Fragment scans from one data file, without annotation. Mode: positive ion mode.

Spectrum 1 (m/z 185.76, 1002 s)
strong (>30%): 166.90 167.87
medium (5-30%): 104.94 158.01 168.91

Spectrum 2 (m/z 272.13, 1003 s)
strong (>30%): 191.00 244.07 245.10 254.01 255.23 263.13
medium (5-30%): 125.91 143.10 147.07 171.09 173.05 175.11 187.04 191.53 192.15 197.05 198.05 209.17 210.13 211.08 212.10 213.11 224.16 226.11 227.20 228.08 229.16 230.16 231.07 236.29 241.87 250.01 256.22 258.00 265.16 266.15

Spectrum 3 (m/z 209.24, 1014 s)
strong (>30%): 181.01 189.83 190.93 191.97
medium (5-30%): 83.86 124.86 135.95 139.93 148.95 152.85 163.92 164.99 165.97 181.94
weak (<5%): 109.88 122.98 199.21

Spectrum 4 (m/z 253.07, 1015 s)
strong (>30%): 194.07 195.00 237.05
medium (5-30%): 185.05 208.02 212.06 220.04
weak (<5%): 148.89 192.94 235.00

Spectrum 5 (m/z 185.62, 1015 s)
strong (>30%): 166.94 167.90
medium (5-30%): 104.90 157.95 168.98

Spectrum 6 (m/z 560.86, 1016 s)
strong (>30%): 431.25 441.17 541.27 542.26 543.25
medium (5-30%): 201.06 241.14 317.10 319.21 327.97 345.98 359.24 361.22 375.18 385.24 398.20 414.02 428.17 429.03 430.20 440.19 442.24 444.22 445.24 446.19 500.01 501.12 515.21 516.21 517.18 524.24 529.13 530.18 544.12 545.13 546.00

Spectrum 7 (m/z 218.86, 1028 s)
strong (>30%): 102.03 117.98 118.88 125.95 175.11 200.11 200.93
medium (5-30%): 86.93 90.05 105.03 129.06 129.87 150.98 158.12 159.04 162.00 170.89 176.04 183.11 184.09 191.06 202.13 209.11
weak (<5%): 156.92 173.81 182.15

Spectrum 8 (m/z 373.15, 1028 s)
strong (>30%): 191.88 254.09 255.08
medium (5-30%): 117.95 119.03 211.13 256.10 281.94 354.14 355.13
weak (<5%): 257.09

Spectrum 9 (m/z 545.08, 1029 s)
strong (>30%): 227.06 319.18 358.94 361.29 385.21 412.97 415.03 427.24 498.04 501.06 526.14 527.17 528.11
medium (5-30%): 201.12 223.91 303.25 345.22 360.14 363.93 377.07 382.09 397.06 399.04 416.13 424.25 425.36 430.13 453.79 483.12 483.96 497.04 500.09 508.17 525.37 529.14 530.10

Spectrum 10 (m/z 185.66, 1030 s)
strong (>30%): 166.91 167.91
medium (5-30%): 104.88 157.93 168.98

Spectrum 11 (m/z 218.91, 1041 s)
strong (>30%): 119.08 174.93 199.99 201.00
medium (5-30%): 102.00 104.81 115.00 117.97 124.19 150.92 162.15 163.19 173.28 175.73 190.95 202.07
weak (<5%): 126.24 183.89

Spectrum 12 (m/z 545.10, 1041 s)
strong (>30%): 201.01 227.02 319.17 345.25 359.01 361.17 385.20 414.97 424.17 427.23 498.03 526.20 527.22
medium (5-30%): 185.06 223.91 303.27 364.04 377.00 397.08 399.07 412.91 416.12 417.02 425.18 429.06 454.07 483.18 483.89 484.94 499.17 500.08 501.18 502.18 508.31 528.14 529.06

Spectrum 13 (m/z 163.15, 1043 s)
strong (>30%): 59.88 102.86
medium (5-30%): 84.88 101.95 143.93 144.90

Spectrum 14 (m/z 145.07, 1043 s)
strong (>30%): 97.91
medium (5-30%): 83.96 84.88 98.92 115.89 116.89 125.95
weak (<5%): 97.03 126.91

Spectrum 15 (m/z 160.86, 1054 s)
strong (>30%): 83.88 100.83 113.92 129.97 142.90 143.98
medium (5-30%): 59.81 85.89 89.94 99.90 114.87 116.01 118.02 131.93 132.82 141.97 151.27 151.96
weak (<5%): 73.97 98.86 102.03 119.02

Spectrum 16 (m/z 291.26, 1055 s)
strong (>30%): 199.96
medium (5-30%): 200.50 272.06 273.01 280.97
weak (<5%): 175.09 281.61

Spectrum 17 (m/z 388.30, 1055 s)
strong (>30%): 207.92 370.17
medium (5-30%): 117.96 175.01 227.00 270.09 271.11 297.89 327.98 343.02 343.98 369.20 371.18
weak (<5%): 271.98 273.13

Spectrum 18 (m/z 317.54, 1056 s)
strong (>30%): 167.86 187.89 298.97
medium (5-30%): 137.00 185.00 195.97 226.95 298.08 300.02
weak (<5%): 256.96 272.16 273.12 274.09

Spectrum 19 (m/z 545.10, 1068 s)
strong (>30%): 359.03 414.98 500.16 526.10 527.07 528.01
medium (5-30%): 224.03 227.15 345.33 361.07 364.03 377.04 382.09 385.32 397.05 398.04 413.07 415.94 424.18 425.21 427.31 429.21 454.14 470.12 483.09 483.99 496.18 497.16 498.15 501.28 508.04 509.25 514.08 529.09 530.12 531.16

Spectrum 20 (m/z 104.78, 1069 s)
strong (>30%): 85.87 86.82
medium (5-30%): 57.90

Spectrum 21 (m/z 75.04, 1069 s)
strong (>30%): 55.81
medium (5-30%): 62.88 71.56

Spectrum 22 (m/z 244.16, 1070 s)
strong (>30%): 215.03 228.04 229.04 230.13
medium (5-30%): 118.96 150.68 152.98 158.08 173.65 175.02 187.27 189.07 197.04 198.84 200.03 201.92 219.42 226.77 233.98
weak (<5%): 153.96

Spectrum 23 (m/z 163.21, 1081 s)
strong (>30%): 59.87 102.85
medium (5-30%): 84.86 101.90 143.96 144.93

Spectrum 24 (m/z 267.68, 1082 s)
strong (>30%): 164.86 202.94 223.96 249.02
medium (5-30%): 177.01 180.88 203.91 208.85 250.00
weak (<5%): 191.99 206.97 257.89

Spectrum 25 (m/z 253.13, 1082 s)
strong (>30%): 194.02 195.03 237.04
medium (5-30%): 212.05 220.01
weak (<5%): 184.99

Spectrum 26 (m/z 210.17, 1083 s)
strong (>30%): 165.96 180.97 191.94
medium (5-30%): 69.80 83.84 123.02 124.88 135.95 152.89 163.89 165.04 166.95 182.01 183.03 190.97 192.98

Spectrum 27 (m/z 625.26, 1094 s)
strong (>30%): 424.20 524.29 606.17 607.27
medium (5-30%): 323.29 324.15 381.37 407.20 417.14 419.27 423.26 433.05 494.15 496.24 507.17 508.32 510.02 511.09 523.36 550.10 551.06 552.28 553.19 562.36 567.14 578.28 580.32 581.33 590.27 594.22 595.12 608.21 609.15
weak (<5%): 307.30 577.25 579.29

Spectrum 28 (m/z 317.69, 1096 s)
strong (>30%): 167.83 187.89 299.01
medium (5-30%): 117.95 136.97 170.03 256.84 272.17 273.01 274.07 300.05
weak (<5%): 189.02 200.06 227.89 270.95 309.07

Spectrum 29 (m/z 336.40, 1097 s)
strong (>30%): 174.82 205.97 265.03 317.07 318.00 318.99
medium (5-30%): 174.08 203.05 203.99 207.03 207.99 215.03 217.12 218.09 221.19 239.13 245.03 257.17 261.99 263.09 275.10 276.09 277.06 290.12 291.11 292.11 293.16 305.11 306.04 307.05 307.97 314.96 320.20 326.39 327.16 327.98

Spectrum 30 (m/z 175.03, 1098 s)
strong (>30%): 157.17
medium (5-30%): 59.95 157.98
weak (<5%): 130.00

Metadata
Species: Streptomyces roseosporus
Instrument: LTQ FT
Study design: Streptomyces roseosporus colonies grown on agar were treated with an actinobacterial signaling metabolite and compared with untreated controls. Colonies were sampled by nanoDESI-MS over several days to follow the effect of the signal.
Material: colony on agar
Method: nanoDESI-MS, LTQ FT
Extract: polar
Medium: agar medium
Treatment: actinobacterial signaling metabolite (HYM)
Time: day 4
Title: Streptomyces roseosporus vs. bacterial signaling metabolite
Accession: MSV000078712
